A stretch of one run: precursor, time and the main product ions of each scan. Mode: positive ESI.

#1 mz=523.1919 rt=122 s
No.  ProductMz  Height
1  105.0322  48
2  107.0727  50
3  179.0023  56
4  193.1705  51
5  209.0759  179
6  253.1113  48
7  337.1027  999
8  338.1080  305
9  416.1099  64
10  433.1282  50
11  442.7392  78
12  442.8880  54
13  507.4973  75
14  520.3762  62

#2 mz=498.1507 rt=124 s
No.  ProductMz  Height
1  125.0595  79
2  153.0566  129
3  179.0065  72
4  185.0803  999
5  186.0883  101
6  221.0823  72
7  227.0911  204
8  275.0759  91
9  281.1052  85
10  299.1159  121
11  317.1274  184
12  331.0702  79
13  337.1165  68
14  498.1511  453

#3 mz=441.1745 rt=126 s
No.  ProductMz  Height
1  84.0813  53
2  105.0232  55
3  125.0286  51
4  149.0568  74
5  205.0844  63
6  227.0256  48
7  233.0754  47
8  249.1212  98
9  314.8753  53
10  340.0308  51
11  366.2607  61
12  394.4382  64
13  427.1502  56
14  441.1732  999

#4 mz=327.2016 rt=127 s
No.  ProductMz  Height
1  81.0294  87
2  89.0587  487
3  133.0869  999
4  167.1064  77
5  177.0521  79
6  177.1125  459
7  205.0255  85
8  239.1493  97
9  242.0701  87
10  259.0612  128
11  268.0729  105
12  283.1757  123
13  325.1624  284
14  327.1986  738

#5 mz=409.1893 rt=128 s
No.  ProductMz  Height
1  131.0012  592
2  189.0938  684
3  199.0923  518
4  233.0771  518
5  251.0780  684
6  270.1234  777
7  273.1187  648
8  279.1322  518
9  294.1581  574
10  301.0135  518
11  301.0439  629
12  325.1063  648
13  327.6735  703
14  391.1917  999

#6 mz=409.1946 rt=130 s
No.  ProductMz  Height
1  84.0794  70
2  139.1524  66
3  159.0924  70
4  192.0684  68
5  259.1742  70
6  260.9691  79
7  299.0761  75
8  365.1487  95
9  389.9782  66
10  390.1941  79
11  391.1497  89
12  391.2000  473
13  397.0765  73
14  409.1982  999

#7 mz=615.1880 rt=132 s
No.  ProductMz  Height
1  301.0742  149
2  302.0689  31
3  337.0560  25
4  337.1040  999
5  338.0601  23
6  338.1082  164
7  339.1490  21
8  411.1344  25

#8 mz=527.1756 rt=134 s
No.  ProductMz  Height
1  170.1098  43
2  269.1388  58
3  283.1151  117
4  284.1163  47
5  300.8875  36
6  321.1390  38
7  328.2465  38
8  329.0824  47
9  337.1003  69
10  338.1049  68
11  352.0251  38
12  391.0970  42
13  507.9881  36
14  527.1730  999

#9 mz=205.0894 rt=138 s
No.  ProductMz  Height
1  105.0642  69
2  117.0370  87
3  123.0813  67
4  136.0639  100
5  140.0412  79
6  143.0380  87
7  160.1147  92
8  161.0651  151
9  172.0369  77
10  172.0614  77
11  177.0048  136
12  189.0528  82
13  191.0242  149
14  205.0923  999

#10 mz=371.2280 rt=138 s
No.  ProductMz  Height
1  80.0483  95
2  87.0486  89
3  89.0607  445
4  133.0848  611
5  156.0207  121
6  177.1120  531
7  195.1143  150
8  221.1443  102
9  233.0106  105
10  237.0274  121
11  265.0789  108
12  354.1662  99
13  369.1927  137
14  371.2245  999

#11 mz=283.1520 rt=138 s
No.  ProductMz  Height
1  124.0876  25
2  127.0749  51
3  147.9932  26
4  162.0932  33
5  163.0714  35
6  195.1624  26
7  231.0972  42
8  260.9680  27
9  265.1404  159
10  268.0778  102
11  275.2334  23
12  281.0643  46
13  281.1334  101
14  283.1531  999

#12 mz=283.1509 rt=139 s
No.  ProductMz  Height
1  110.1494  21
2  120.0821  25
3  139.0379  23
4  157.0507  25
5  158.1223  24
6  198.0398  39
7  247.0461  22
8  247.0798  20
9  262.0922  27
10  265.1038  30
11  265.1457  132
12  266.1407  21
13  281.1353  188
14  283.1511  999

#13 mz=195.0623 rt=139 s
No.  ProductMz  Height
1  119.0188  118
2  134.1019  139
3  135.0422  324
4  137.0620  206
5  139.0388  87
6  148.0724  103
7  148.1197  129
8  151.0564  185
9  166.1165  185
10  170.9718  129
11  176.1114  103
12  177.0554  139
13  179.0049  175
14  195.0608  999

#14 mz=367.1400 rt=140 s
No.  ProductMz  Height
1  135.0668  38
2  155.0690  63
3  167.0336  95
4  167.0670  80
5  167.1045  58
6  169.0521  135
7  170.0536  55
8  183.0618  67
9  253.0468  43
10  317.1123  39
11  351.1907  53
12  356.6722  42
13  365.1358  999
14  367.1393  137

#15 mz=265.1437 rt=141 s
No.  ProductMz  Height
1  115.0557  70
2  131.0870  95
3  133.1001  97
4  144.0501  85
5  145.0653  85
6  187.1201  70
7  189.0884  101
8  193.0146  93
9  193.0915  70
10  201.1207  70
11  223.0291  74
12  231.1213  97
13  247.1323  95
14  265.1405  999

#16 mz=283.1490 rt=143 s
No.  ProductMz  Height
1  138.0955  35
2  155.0468  40
3  197.0119  42
4  215.0279  37
5  220.0974  36
6  241.1838  47
7  263.2404  39
8  265.1025  51
9  265.1415  205
10  266.1124  50
11  266.1499  66
12  269.9949  43
13  281.1375  223
14  283.1529  999

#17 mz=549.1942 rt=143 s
No.  ProductMz  Height
1  133.9655  65
2  233.0789  54
3  234.0887  65
4  267.1567  55
5  283.1406  61
6  337.1054  999
7  338.1048  109
8  365.1540  55
9  366.1603  54
10  407.0480  72
11  503.1880  54
12  527.0147  58
13  546.2853  59
14  547.2401  56

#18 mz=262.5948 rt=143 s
No.  ProductMz  Height
1  77.9971  696
2  95.0826  535
3  109.1027  517
4  136.0752  535
5  145.1043  589
6  163.1133  999
7  177.0518  535
8  182.1218  500
9  191.1053  589
10  200.9906  589
11  209.1519  517
12  227.0771  571
13  251.1835  517
14  252.1060  856

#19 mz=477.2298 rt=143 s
No.  ProductMz  Height
1  204.0618  46
2  233.0390  43
3  237.0355  49
4  242.7979  72
5  262.1300  54
6  267.1142  66
7  267.1542  63
8  283.1533  45
9  303.1136  46
10  314.8849  72
11  325.1254  52
12  344.1754  54
13  423.1994  51
14  477.2323  999

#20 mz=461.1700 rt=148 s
No.  ProductMz  Height
1  195.0313  165
2  213.0442  112
3  214.0552  112
4  231.0537  697
5  233.0768  124
6  247.0806  119
7  249.0670  426
8  287.0755  221
9  299.0934  122
10  305.0898  999
11  306.1019  134
12  338.1897  157
13  459.2044  213
14  461.1715  375

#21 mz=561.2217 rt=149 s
No.  ProductMz  Height
1  213.0441  203
2  231.0555  333
3  232.0556  30
4  249.0653  467
5  250.0701  43
6  304.6925  33
7  337.1049  70
8  338.1065  29
9  385.1641  23
10  387.1335  999
11  388.1357  239
12  389.1363  69
13  405.1449  73
14  527.1608  23

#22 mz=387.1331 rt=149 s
No.  ProductMz  Height
1  171.0346  77
2  173.1331  63
3  191.0956  63
4  195.0443  81
5  211.0942  65
6  212.9908  76
7  213.0400  315
8  231.0530  677
9  232.0539  69
10  249.0642  944
11  250.0721  106
12  299.1197  69
13  385.2042  79
14  387.1324  999

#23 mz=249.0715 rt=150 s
No.  ProductMz  Height
1  107.0563  107
2  107.0838  74
3  108.0896  77
4  131.0860  121
5  160.0540  64
6  167.1089  87
7  172.1071  67
8  189.0536  72
9  190.1364  84
10  214.1167  84
11  229.0898  89
12  231.1131  72
13  238.0565  72
14  249.0732  999

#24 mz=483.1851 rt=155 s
No.  ProductMz  Height
1  85.0264  58
2  105.0314  55
3  139.0429  63
4  161.0614  56
5  181.0584  63
6  225.0836  55
7  239.0892  94
8  249.1071  101
9  262.0756  61
10  284.0980  63
11  297.1660  56
12  350.1043  68
13  481.1789  75
14  481.2637  999

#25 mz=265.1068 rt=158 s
No.  ProductMz  Height
1  113.0956  52
2  126.0971  103
3  135.0802  52
4  137.0582  73
5  145.0940  57
6  154.0758  57
7  165.0740  64
8  181.0858  68
9  191.1095  57
10  221.1369  73
11  245.0795  59
12  249.1092  173
13  256.0870  68
14  265.1049  999

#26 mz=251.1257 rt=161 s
No.  ProductMz  Height
1  154.0631  52
2  155.0348  47
3  157.1054  43
4  162.1367  71
5  164.1050  63
6  169.0183  47
7  181.0582  47
8  185.8445  63
9  186.0981  58
10  204.0868  47
11  228.0750  56
12  229.1096  52
13  235.1334  75
14  251.1273  999

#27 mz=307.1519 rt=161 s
No.  ProductMz  Height
1  98.9766  96
2  116.0718  109
3  125.0584  90
4  158.1000  118
5  179.0709  90
6  180.0981  186
7  192.0846  99
8  247.1122  99
9  271.1124  183
10  271.2008  121
11  285.0741  112
12  298.1629  115
13  305.1338  189
14  307.1497  999

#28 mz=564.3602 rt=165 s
No.  ProductMz  Height
1  87.0478  100
2  89.0584  395
3  133.0848  307
4  149.0622  100
5  177.1118  102
6  233.0744  100
7  245.0740  107
8  251.1070  114
9  319.1027  130
10  337.1034  999
11  338.1068  100
12  547.3270  472
13  548.3247  118
14  564.3549  816

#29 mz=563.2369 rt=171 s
No.  ProductMz  Height
1  209.0491  98
2  227.0602  263
3  245.0701  529
4  246.0737  87
5  263.0811  325
6  267.1566  64
7  301.0973  358
8  302.1008  66
9  319.0719  83
10  319.1064  999
11  320.1101  101
12  321.1092  44
13  337.1079  99
14  563.2364  990

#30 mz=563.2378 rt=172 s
No.  ProductMz  Height
1  227.0577  203
2  228.0604  158
3  245.0733  434
4  247.0991  313
5  263.0807  320
6  267.1628  205
7  291.1273  125
8  301.1027  349
9  319.1077  999
10  320.1010  113
11  337.1073  469
12  338.1141  111
13  365.1375  118
14  563.2418  770

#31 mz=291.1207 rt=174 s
No.  ProductMz  Height
1  101.1040  52
2  141.0259  53
3  145.0535  45
4  155.1049  42
5  159.0753  50
6  162.1178  43
7  164.0282  42
8  189.0957  39
9  199.1266  46
10  204.0812  56
11  221.1317  43
12  271.0879  56
13  282.0702  47
14  291.1197  999

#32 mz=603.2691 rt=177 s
No.  ProductMz  Height
1  209.0491  43
2  227.0599  154
3  245.0704  337
4  246.0733  36
5  263.0808  372
6  264.0831  33
7  415.1646  999
8  416.1672  196
9  417.1691  33
10  433.1746  45

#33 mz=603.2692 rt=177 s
No.  ProductMz  Height
1  209.0490  39
2  227.0586  157
3  228.0650  22
4  245.0706  353
5  246.0724  35
6  263.0810  404
7  264.0843  44
8  281.0899  21
9  415.1648  999
10  416.1682  212
11  417.1698  41
12  433.1746  52

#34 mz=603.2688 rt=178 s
No.  ProductMz  Height
1  191.0405  23
2  209.0518  26
3  227.0588  110
4  245.0702  328
5  246.0754  32
6  263.0808  338
7  264.0860  68
8  337.1023  28
9  365.1341  37
10  415.1646  999
11  416.0830  24
12  416.1700  201
13  417.1686  23
14  433.1746  69

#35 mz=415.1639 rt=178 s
No.  ProductMz  Height
1  123.0461  83
2  149.0623  84
3  189.0461  108
4  205.0876  118
5  209.0490  89
6  227.0621  212
7  245.0701  564
8  263.0805  561
9  264.0883  161
10  281.0918  132
11  357.1414  123
12  358.1363  129
13  413.2005  110
14  415.1641  999

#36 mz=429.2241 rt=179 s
No.  ProductMz  Height
1  137.0960  88
2  139.0641  93
3  159.0902  76
4  174.0915  85
5  227.0882  74
6  245.0780  66
7  263.0881  71
8  286.1287  155
9  304.1409  999
10  305.1418  134
11  409.2056  85
12  427.1442  68
13  427.1809  82
14  429.2265  878

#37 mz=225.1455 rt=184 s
No.  ProductMz  Height
1  118.9477  59
2  125.1028  54
3  127.1145  74
4  140.9839  54
5  148.0656  65
6  163.1096  50
7  165.1283  74
8  192.1200  91
9  194.0699  63
10  194.1102  50
11  197.1974  56
12  207.1342  90
13  213.9812  52
14  225.1478  999

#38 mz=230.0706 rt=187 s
No.  ProductMz  Height
1  77.0385  33
2  105.0332  580
3  106.0376  70
4  149.0596  140
5  150.0621  133
6  160.9911  54
7  163.0302  45
8  179.0017  147
9  181.0378  57
10  197.0126  237
11  207.0534  64
12  215.0238  316
13  225.0655  68
14  230.0706  999

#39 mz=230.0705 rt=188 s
No.  ProductMz  Height
1  105.0333  565
2  106.0366  92
3  149.0598  161
4  150.0636  143
5  160.9915  71
6  163.0267  81
7  179.0016  135
8  181.0390  87
9  197.0125  273
10  207.0544  58
11  212.1025  41
12  215.0236  375
13  225.0625  62
14  230.0708  999

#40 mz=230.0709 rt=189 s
No.  ProductMz  Height
1  105.0339  528
2  106.0375  82
3  119.0025  42
4  149.0596  79
5  150.0625  135
6  160.9939  58
7  163.0269  72
8  179.0036  120
9  181.0439  51
10  197.0132  379
11  207.0567  94
12  209.0607  40
13  215.0239  374
14  230.0701  999

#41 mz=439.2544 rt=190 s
No.  ProductMz  Height
1  87.0458  33
2  89.0594  246
3  133.0853  182
4  144.0777  98
5  166.0920  78
6  177.1127  95
7  181.0524  36
8  188.1044  85
9  199.1194  45
10  224.1290  36
11  233.0779  999
12  276.1530  35
13  437.1419  51
14  437.2452  94

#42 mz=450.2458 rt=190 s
No.  ProductMz  Height
1  89.0569  105
2  149.0620  90
3  166.0921  133
4  210.1199  74
5  223.0909  41
6  232.1336  79
7  247.0930  50
8  337.1034  41
9  428.1123  45
10  439.2576  63
11  439.7539  54
12  447.2389  105
13  447.7387  158
14  450.2432  999

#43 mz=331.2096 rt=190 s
No.  ProductMz  Height
1  105.0329  99
2  129.0891  25
3  149.0610  414
4  186.0864  26
5  197.0118  49
6  201.0573  31
7  217.1080  32
8  222.9338  28
9  230.0651  34
10  254.0670  23
11  267.0499  38
12  313.2173  23
13  329.1935  67
14  331.2092  999

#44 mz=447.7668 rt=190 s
No.  ProductMz  Height
1  89.0614  376
2  166.0888  352
3  188.1058  339
4  197.0177  296
5  207.0610  475
6  210.1216  271
7  233.0755  987
8  234.0840  999
9  235.0869  783
10  267.0528  265
11  331.1724  395
12  429.1924  265
13  439.2487  512
14  439.7513  308

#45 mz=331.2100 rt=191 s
No.  ProductMz  Height
1  105.0311  32
2  125.0964  34
3  149.0603  698
4  150.0631  69
5  167.0634  26
6  225.0727  26
7  229.0781  35
8  230.0711  40
9  238.7512  27
10  268.1440  31
11  286.0775  30
12  302.1292  30
13  329.1921  97
14  331.2085  999

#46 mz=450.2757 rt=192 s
No.  ProductMz  Height
1  80.0546  230
2  89.0593  893
3  124.0825  132
4  133.0871  999
5  134.0880  135
6  155.1006  296
7  156.1099  201
8  177.1189  474
9  199.1255  353
10  216.0284  144
11  221.1370  428
12  267.1157  135
13  369.2401  141
14  448.2716  135

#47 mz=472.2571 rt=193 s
No.  ProductMz  Height
1  89.0603  119
2  166.0893  83
3  188.1074  72
4  233.0763  178
5  261.1090  101
6  262.1149  68
7  265.1422  108
8  321.1225  59
9  461.2658  106
10  461.7660  78
11  469.2494  155
12  469.7697  87
13  470.2754  64
14  472.2591  999

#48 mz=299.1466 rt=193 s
No.  ProductMz  Height
1  105.0328  139
2  106.0411  98
3  149.0630  117
4  151.0698  87
5  163.0470  87
6  180.1454  115
7  181.0357  158
8  191.1179  120
9  198.1080  104
10  205.1233  147
11  215.0922  115
12  283.1599  175
13  297.1730  131
14  299.1443  999

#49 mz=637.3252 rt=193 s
No.  ProductMz  Height
1  321.1695  137
2  323.1556  161
3  343.1665  647
4  344.1736  999
5  345.1768  182
6  425.1340  198
7  447.0941  269
8  469.2530  158
9  512.2393  203
10  633.3391  130
11  633.8452  647
12  634.3502  489
13  634.8278  130
14  637.3223  853

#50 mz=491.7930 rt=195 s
No.  ProductMz  Height
1  89.0594  690
2  133.0879  999
3  149.0603  273
4  177.1126  842
5  178.1196  400
6  188.1065  339
7  210.1194  618
8  221.1358  345
9  233.0802  479
10  254.1404  351
11  263.0926  254
12  305.1535  363
13  360.1281  260
14  483.2834  697

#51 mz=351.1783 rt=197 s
No.  ProductMz  Height
1  173.0492  118
2  191.0576  166
3  209.0698  322
4  215.0235  81
5  235.0936  520
6  277.1049  101
7  277.1245  110
8  290.1448  85
9  295.2231  99
10  307.1406  136
11  333.2040  145
12  349.1626  97
13  349.1974  103
14  351.1825  999

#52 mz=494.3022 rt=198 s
No.  ProductMz  Height
1  87.0436  114
2  89.0583  999
3  102.0683  143
4  133.0850  689
5  146.0988  112
6  148.8821  125
7  155.1021  190
8  177.1149  489
9  199.1269  216
10  221.1375  401
11  283.1705  114
12  474.3622  606
13  475.3660  130
14  492.7588  135

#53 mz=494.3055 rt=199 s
No.  ProductMz  Height
1  89.0593  100
2  121.1068  69
3  128.0690  155
4  133.0852  117
5  133.1037  71
6  164.1016  65
7  177.1190  167
8  178.1172  73
9  199.1250  72
10  221.1443  68
11  332.0844  65
12  352.2035  65
13  474.3609  999
14  475.3647  384

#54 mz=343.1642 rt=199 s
No.  ProductMz  Height
1  98.9762  30
2  105.0323  179
3  121.0315  33
4  128.1083  32
5  149.0623  46
6  163.0459  45
7  163.0758  999
8  164.0792  82
9  195.0114  41
10  223.1458  36
11  241.0616  39
12  283.0273  32
13  341.1604  37
14  343.1625  664

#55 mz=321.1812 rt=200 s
No.  ProductMz  Height
1  108.0809  271
2  126.0913  525
3  136.0760  165
4  150.0923  408
5  168.1015  999
6  178.0866  478
7  196.0958  464
8  275.1731  260
9  293.1872  338
10  294.1908  102
11  303.1714  797
12  304.1739  90
13  319.1509  196
14  321.1788  957

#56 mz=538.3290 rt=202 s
No.  ProductMz  Height
1  89.0592  999
2  133.0854  984
3  149.0562  115
4  155.1006  202
5  177.1136  819
6  199.1250  520
7  221.1397  609
8  243.1558  348
9  265.1661  231
10  325.1269  115
11  335.1504  128
12  337.1103  646
13  338.1100  189
14  443.1842  146

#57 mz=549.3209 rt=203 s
No.  ProductMz  Height
1  89.0600  85
2  131.0704  42
3  133.0871  91
4  144.0784  78
5  155.1005  39
6  188.1037  60
7  197.0126  39
8  233.0860  106
9  277.1119  42
10  337.0388  45
11  337.1051  999
12  338.1084  176
13  365.1326  45
14  443.1334  44

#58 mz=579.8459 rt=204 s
No.  ProductMz  Height
1  89.0568  204
2  90.0619  163
3  133.0874  260
4  144.0798  266
5  151.0723  154
6  177.1128  322
7  267.1604  346
8  337.1023  168
9  338.1075  180
10  353.2099  234
11  366.1371  157
12  571.3337  999
13  571.8331  434
14  579.8434  423

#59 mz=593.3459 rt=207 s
No.  ProductMz  Height
1  89.0610  308
2  133.0840  594
3  155.0990  228
4  166.0887  256
5  177.1124  509
6  188.1054  311
7  221.1405  204
8  276.1552  198
9  307.1160  198
10  307.1720  262
11  343.1667  999
12  344.1688  198
13  345.1769  228
14  591.3254  436

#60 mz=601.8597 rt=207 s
No.  ProductMz  Height
1  89.0561  343
2  133.0858  538
3  147.0639  282
4  177.1097  440
5  221.1296  277
6  276.1559  374
7  590.8770  271
8  591.3682  282
9  591.8553  241
10  593.3488  456
11  593.8403  318
12  594.3545  389
13  594.8536  246
14  601.8555  999

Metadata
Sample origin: Homo sapiens
MS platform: maXis
Preparation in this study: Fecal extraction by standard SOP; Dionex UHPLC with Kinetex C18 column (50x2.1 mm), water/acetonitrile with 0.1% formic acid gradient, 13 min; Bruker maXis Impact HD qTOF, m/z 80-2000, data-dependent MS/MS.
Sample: material: feces
Dataset: Danone fermentation study
Keywords: fecal, fermentation, fermented foods
MassIVE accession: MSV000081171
